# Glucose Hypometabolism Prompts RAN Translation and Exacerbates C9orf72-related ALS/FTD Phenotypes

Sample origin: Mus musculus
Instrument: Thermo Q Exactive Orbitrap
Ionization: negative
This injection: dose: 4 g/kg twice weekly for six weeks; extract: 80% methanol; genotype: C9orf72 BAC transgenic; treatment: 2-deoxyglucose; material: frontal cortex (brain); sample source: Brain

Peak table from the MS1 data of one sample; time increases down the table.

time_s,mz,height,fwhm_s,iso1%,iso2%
20,119.038,2.9e4,15,-,-
63,127.004,6.9e4,10,-,-
64,119.039,3.0e4,27,-,-
66,125.900,2.9e4,31,-,-
84,119.031,2.6e4,49,-,-
92,127.004,6.9e4,20,-,-
93,105.019,8.3e4,10,-,-
99,125.900,2.8e4,18,-,-
105,105.019,8.2e4,7,-,-
111,105.019,9.0e4,48,-,-
111,169.834,2.5e4,44,-,-
112,116.934,5.9e4,169,-,-
112,146.966,2.5e4,19,-,-
113,434.266,2.0e5,14,26,-
113,374.245,1.4e5,14,24,-
113,313.079,1.0e5,20,-,-
114,127.004,7.3e4,51,-,-
116,376.969,2.3e5,10,6,-
116,250.976,7.0e4,9,-,-
116,298.943,5.3e4,8,-,-
116,389.068,2.8e4,11,-,-
117,239.140,5.1e4,78,-,-
117,329.047,3.8e4,13,-,-
117,359.048,2.8e4,15,-,-
118,265.148,9.3e4,10,-,-
118,445.200,4.3e4,12,-,-
118,464.341,4.2e4,15,-,-
118,125.900,3.4e4,31,-,-
119,223.028,6.0e4,20,-,-
119,240.059,5.3e4,14,-,-
119,235.170,3.9e4,24,-,-
121,369.980,1.1e5,9,-,-
121,282.948,4.2e4,7,-,-
121,241.057,3.8e4,15,-,-
121,247.044,2.9e4,12,-,-
121,426.281,2.9e4,16,-,-
122,450.326,3.4e5,14,17,-
122,390.305,8.6e4,14,-,-
122,211.134,7.8e4,19,-,-
122,279.127,6.0e4,9,-,-
122,299.026,5.2e4,11,-,-
122,425.276,4.1e4,15,-,-
122,301.112,3.8e4,9,-,-
123,491.173,3.0e5,15,15,46
123,365.034,1.7e5,11,17,-
123,409.263,8.9e4,12,-,-
123,305.233,4.4e4,12,-,-
123,197.118,3.9e4,23,-,-
123,346.260,3.4e4,15,-,-
123,249.189,3.2e4,15,-,-
123,237.150,2.9e4,16,-,-
124,436.310,3.2e5,14,16,-
124,335.226,1.1e5,12,-,-
124,518.192,8.9e4,15,-,-
124,376.289,6.6e4,14,-,-
124,347.023,6.5e4,10,-,-
124,327.181,3.6e4,21,-,-
124,394.243,2.9e4,14,-,-
126,251.096,9.0e4,9,-,-
126,191.108,7.6e4,12,-,-
126,367.234,6.3e4,12,-,-
126,246.179,5.5e4,15,-,-
126,271.155,5.2e4,15,-,-
126,281.143,4.9e4,9,-,-
126,223.134,4.3e4,20,-,-
126,321.210,4.0e4,25,-,-
126,207.139,3.3e4,12,-,-
126,194.082,3.0e4,33,-,-
126,209.086,2.8e4,7,-,-
126,343.176,2.8e4,21,-,-
126,441.271,2.5e4,12,-,-
126,285.171,2.5e4,25,-,-
127,231.124,1.1e5,10,-,-
127,253.145,7.6e4,14,-,-
127,144.965,5.4e4,7,-,-
127,226.145,4.3e4,19,-,-
127,299.150,2.8e4,30,-,-
128,121.031,1.7e5,82,-,-
128,195.139,8.3e4,10,-,-
128,257.140,4.3e4,18,-,-
128,206.119,2.9e4,21,-,-
128,427.234,2.8e4,17,-,-
128,277.144,2.6e4,15,-,-
129,165.041,2.8e5,11,-,-
129,225.062,1.8e5,10,-,-
129,274.980,1.5e5,7,-,-
129,287.150,8.8e4,12,-,-
129,305.161,5.1e4,12,-,-
129,309.207,4.8e4,21,-,-
129,277.202,4.5e4,12,-,-
129,309.192,4.5e4,10,-,-
129,206.155,3.2e4,18,-,-
129,319.122,2.7e4,10,-,-
129,313.166,2.6e4,25,-,-
131,233.046,2.2e5,7,-,-
131,172.958,1.4e5,5,-,-
131,236.097,8.0e4,9,-,-
131,241.145,4.5e4,26,-,-
131,179.108,4.0e4,14,-,-
131,232.979,3.7e4,13,-,-
131,285.134,3.6e4,20,-,-
131,251.129,2.5e4,39,-,-
132,383.229,8.1e4,11,-,-
132,257.176,5.1e4,24,-,-
132,195.103,4.6e4,16,-,-
132,348.258,4.2e4,14,-,-
132,192.103,3.4e4,26,-,-
132,337.151,3.0e4,9,-,-
133,165.056,1.4e5,14,-,-
133,408.279,1.0e5,14,-,-
133,297.147,5.5e4,11,-,-
133,384.234,4.2e4,14,-,-
133,255.124,3.4e4,20,-,-
133,186.113,3.0e4,20,-,-
133,267.160,2.7e4,53,-,-
133,295.109,2.6e4,11,-,-
134,311.223,6.7e4,19,-,-
134,193.087,5.4e4,14,-,-
134,269.140,4.8e4,26,-,-
134,259.119,4.3e4,14,-,-
134,243.160,4.1e4,21,-,-
134,260.150,3.8e4,11,-,-
134,245.139,3.7e4,28,-,-
134,166.018,3.0e4,8,-,-
134,215.165,2.7e4,20,-,-
134,287.198,2.7e4,6,-,-
136,439.187,8.2e4,16,29,-
136,125.900,3.0e4,20,-,-
136,273.135,2.9e4,16,-,-
137,231.160,7.8e4,14,-,-
137,149.061,6.8e4,13,-,-
137,309.171,4.1e4,18,-,-
137,283.192,3.2e4,19,-,-
137,247.119,2.6e4,15,-,-
138,201.150,1.4e5,13,12,-
138,197.082,4.4e4,19,-,-
138,244.138,3.4e4,11,-,-
138,172.134,2.9e4,18,-,-
139,166.087,3.0e4,18,-,-
141,227.165,3.8e4,19,-,-
141,259.155,3.3e4,18,-,-
141,349.202,3.0e4,32,-,-
141,313.239,2.9e4,19,-,-
141,239.093,2.8e4,23,-,-
142,255.010,1.2e5,10,-,-
142,225.150,3.5e4,31,-,-
142,409.177,3.3e4,15,-,-
142,170.028,3.1e4,11,-,-
142,246.981,2.5e4,44,-,-
143,187.134,1.9e5,15,10,-
143,235.065,5.4e4,15,-,-
143,293.161,2.8e4,8,-,-
145,225.008,4.7e4,12,-,-
145,118.030,3.8e4,20,-,-
145,325.186,2.9e4,12,-,-
146,285.207,3.6e4,14,-,-
146,198.114,2.7e4,14,-,-
147,135.045,2.0e5,14,8,-
147,380.248,1.9e5,14,-,-
147,118.993,1.7e5,9,-,-
147,320.226,1.1e5,14,-,-
147,193.100,9.5e4,9,-,-
147,213.150,7.0e4,19,-,-
147,245.103,5.1e4,13,-,-
147,333.207,2.8e4,24,-,-
147,325.202,2.7e4,37,-,-
148,215.129,1.9e5,10,13,-
148,356.203,5.0e4,13,-,-
148,351.018,3.3e4,13,-,-
150,170.833,2.3e5,67,-,-
150,351.218,1.9e5,17,23,-
150,168.836,1.4e5,67,-,-
150,229.144,1.1e5,20,-,-
150,217.144,1.0e5,15,-,-
150,150.056,9.0e4,18,-,-
150,327.218,7.9e4,20,23,-
150,492.243,5.8e4,15,37,-
150,125.900,3.1e4,10,-,-
151,209.095,3.6e4,9,-,-
152,249.032,4.9e4,9,-,-
153,363.018,2.8e5,11,17,-
153,148.062,4.5e4,10,-,-
153,125.900,3.0e4,24,-,-
153,119.030,2.8e4,57,-,-
155,151.040,3.3e5,16,9,-
155,214.109,5.3e4,10,-,-
156,155.108,5.6e4,11,-,-
156,249.113,4.5e4,11,-,-
156,204.971,2.9e4,42,-,-
159,150.002,1.4e5,13,-,-
159,329.190,7.5e4,11,20,-
159,174.056,4.5e4,16,-,-
159,119.039,3.6e4,99,-,-
159,195.150,3.3e4,14,-,-
159,332.190,2.6e4,16,-,-
159,199.044,2.5e4,9,-,-
160,127.004,6.7e4,13,-,-
160,221.082,5.8e4,10,-,-
160,184.098,3.2e4,13,-,-
160,132.057,2.7e4,13,-,-
161,230.997,1.2e5,9,-,-
161,177.092,5.0e4,21,-,-
161,213.015,2.8e4,10,-,-
162,335.218,1.2e5,15,-,-
162,203.129,8.7e4,19,-,-
162,327.120,6.4e4,14,-,-
162,318.265,4.8e4,19,-,-
164,418.225,1.0e5,14,-,-
164,122.061,9.7e4,10,-,-
164,217.108,6.9e4,30,-,-
165,372.198,2.6e5,14,8,30
165,108.045,2.5e5,14,6,-
165,202.091,4.8e4,9,-,-
165,283.130,4.3e4,9,-,-
165,269.045,3.6e4,29,-,-
165,313.099,3.0e4,10,-,-
165,153.092,2.6e4,64,-,-
166,136.040,3.4e5,10,9,-
166,380.211,1.6e5,14,11,-
166,399.217,1.1e5,15,-,-
166,397.061,9.0e4,11,22,-
166,123.045,5.3e4,20,-,-
166,379.208,5.2e4,14,-,-
166,183.005,4.2e4,9,-,-
166,378.205,3.4e4,14,-,-
166,498.290,3.1e4,16,-,-
166,181.098,2.8e4,9,-,-
167,143.071,3.4e5,11,7,-
167,200.986,2.1e5,8,-,-
167,277.123,5.6e4,13,-,-
167,187.007,5.1e4,8,-,-
167,181.135,4.7e4,13,-,-
167,136.077,4.6e4,11,-,-
169,213.026,1.8e5,8,-,-
169,225.113,8.9e4,12,-,-
169,149.001,6.8e4,8,-,-
169,253.050,4.4e4,19,-,-
169,119.039,3.6e4,27,-,-
169,214.988,2.9e4,6,-,-
169,119.031,2.7e4,16,-,-
169,119.031,2.7e4,21,-,-
170,363.258,8.8e4,11,-,-
170,229.108,5.9e4,14,-,-
171,329.234,3.2e5,11,22,-
171,185.118,1.2e5,25,-,-
171,214.145,7.3e4,10,-,-
171,193.051,7.1e4,10,-,-
171,163.076,6.0e4,9,-,-
171,235.065,4.0e4,7,-,-
171,198.041,2.7e4,12,-,-
171,361.242,2.5e4,6,-,-
171,336.149,2.5e4,7,-,-
172,277.156,9.6e4,7,-,-
172,168.030,6.3e4,14,-,-
172,261.098,4.5e4,6,-,-
172,267.091,4.4e4,15,-,-
172,374.175,4.0e4,7,-,-
172,410.152,4.0e4,5,-,-
172,200.093,3.5e4,12,-,-
172,151.043,2.9e4,15,-,-
172,230.103,2.9e4,6,-,-
172,303.138,2.6e4,5,-,-
174,237.080,3.1e5,33,10,-
174,187.098,2.8e5,10,12,-
174,349.242,2.7e5,6,11,-
174,353.234,2.4e5,6,23,-
174,129.092,2.4e5,12,-,-
174,168.103,9.9e4,6,-,-
174,201.150,7.4e4,6,-,-
174,264.124,7.3e4,7,-,-
174,227.129,6.5e4,9,-,-
174,248.092,5.3e4,7,-,-
174,301.166,5.1e4,7,-,-
174,428.214,4.7e4,6,-,-
174,367.213,4.6e4,9,-,-
174,125.097,4.4e4,6,-,-
174,195.030,3.0e4,5,-,-
174,283.155,2.8e4,10,-,-
174,536.267,2.8e4,10,-,-
175,317.179,3.1e5,5,-,-
175,375.185,3.1e5,7,19,-
175,510.253,2.9e5,6,30,-
175,243.171,2.4e5,6,-,-
175,144.992,2.0e5,5,-,-
175,369.228,2.0e5,11,18,-
175,348.149,1.9e5,5,-,-
175,189.113,1.7e5,9,-,-
175,512.269,1.7e5,7,35,-
175,199.134,1.6e5,6,-,-
175,380.174,1.6e5,7,-,-
175,269.114,1.2e5,5,-,-
175,279.109,1.1e5,6,-,-
175,391.180,1.1e5,7,-,-
175,183.103,1.1e5,7,-,-
175,118.041,1.1e5,10,-,-
175,185.082,1.1e5,29,-,-
175,170.082,9.9e4,7,-,-
175,213.113,9.1e4,7,-,-
175,198.114,8.9e4,6,-,-
175,199.098,8.9e4,15,-,-
175,165.019,8.4e4,10,-,-
175,211.098,8.0e4,12,-,-
175,596.288,7.0e4,10,-,-
175,167.119,6.1e4,7,-,-
175,289.166,5.4e4,5,-,-
175,240.124,5.2e4,4,-,-
175,212.129,4.8e4,6,-,-
175,245.139,4.8e4,6,-,-
175,383.208,4.6e4,6,-,-
175,209.118,4.4e4,6,-,-
175,227.093,4.4e4,16,-,-
175,215.092,4.4e4,14,-,-
175,175.025,4.0e4,12,-,-
175,325.202,3.9e4,5,-,-
175,200.129,3.9e4,7,-,-
175,341.197,3.8e4,7,-,-
175,243.124,3.6e4,9,-,-
175,371.244,3.6e4,6,-,-
175,253.108,3.6e4,12,-,-
175,309.095,3.4e4,6,-,-
175,203.093,3.3e4,5,-,-
175,528.264,3.2e4,7,-,-
175,186.077,3.1e4,24,-,-
175,252.091,3.0e4,5,-,-
175,343.166,3.0e4,5,-,-
175,385.223,2.6e4,6,-,-
175,345.228,2.6e4,12,-,-
176,643.429,3.0e5,6,17,-
176,409.190,2.2e5,6,19,-
176,423.170,1.7e5,9,20,-
176,152.002,1.1e5,9,-,-
176,241.073,9.3e4,12,-,-
176,343.193,6.5e4,9,-,-
176,343.212,5.6e4,9,-,-
176,181.087,4.6e4,10,-,-
176,281.043,4.0e4,10,-,-
176,80.305,4.0e4,6,-,-
176,287.150,3.8e4,6,-,-
176,153.999,3.7e4,10,-,-
176,263.140,3.5e4,9,-,-
176,241.108,2.9e4,10,-,-
177,407.175,2.0e5,10,20,-
177,403.214,1.4e5,10,-,-
177,175.098,1.4e5,10,-,-
177,228.160,1.1e5,7,-,-
177,421.136,6.8e4,6,-,-
177,405.193,6.6e4,9,-,-
177,188.039,6.3e4,7,-,-
177,148.040,5.6e4,20,-,-
177,665.411,4.6e4,6,-,-
177,205.109,2.9e4,20,-,-
178,125.900,3.3e4,10,-,-
178,425.197,2.9e4,14,-,-
181,363.194,9.7e4,16,-,-
181,362.190,3.8e4,15,-,-
182,155.071,1.9e5,19,10,-
182,185.028,9.1e4,22,-,-
182,401.177,6.4e4,12,-,-
182,153.103,6.0e4,22,-,-
182,428.196,5.9e4,14,-,-
182,154.064,4.4e4,12,-,-
182,361.187,3.4e4,15,-,-
182,119.030,2.9e4,11,-,-
183,199.061,1.6e5,15,11,-
183,364.197,1.3e5,14,-,-
183,125.900,3.4e4,5,-,-
187,213.006,2.2e5,16,-,-
187,216.034,3.9e4,11,-,-
187,264.091,3.6e4,15,-,-
188,212.010,3.0e4,12,-,-
190,118.918,2.8e5,25,-,-
190,207.012,5.9e4,19,-,-
190,356.104,5.1e4,19,-,-
190,143.916,2.5e4,15,-,-
191,246.981,5.0e4,12,-,-
191,229.156,4.8e4,21,-,-
191,186.966,3.4e4,10,-,-
191,258.921,2.7e4,12,-,-
191,340.924,2.6e4,16,-,-
191,218.006,2.5e4,33,-,-
193,112.953,2.9e5,7,-,-
193,165.056,1.7e5,37,-,-
195,112.979,2.2e5,10,-,-
196,179.056,4.6e4,27,-,-
196,210.962,2.8e4,15,-,-
197,112.973,1.5e5,15,-,-
198,197.963,1.2e5,12,-,-
198,152.978,1.2e5,13,-,-
198,285.031,6.5e4,10,-,-
198,163.004,4.5e4,9,-,-
198,291.027,3.7e4,7,-,-
199,182.046,2.5e5,22,-,-
199,172.991,9.3e4,10,-,-
199,201.918,4.3e4,17,-,-
199,101.002,4.2e4,11,-,-
199,234.981,2.7e4,13,-,-
201,213.964,8.9e4,15,-,-
201,264.934,5.4e4,7,-,-
202,122.022,6.3e4,23,-,-
203,194.906,1.0e5,107,-,-
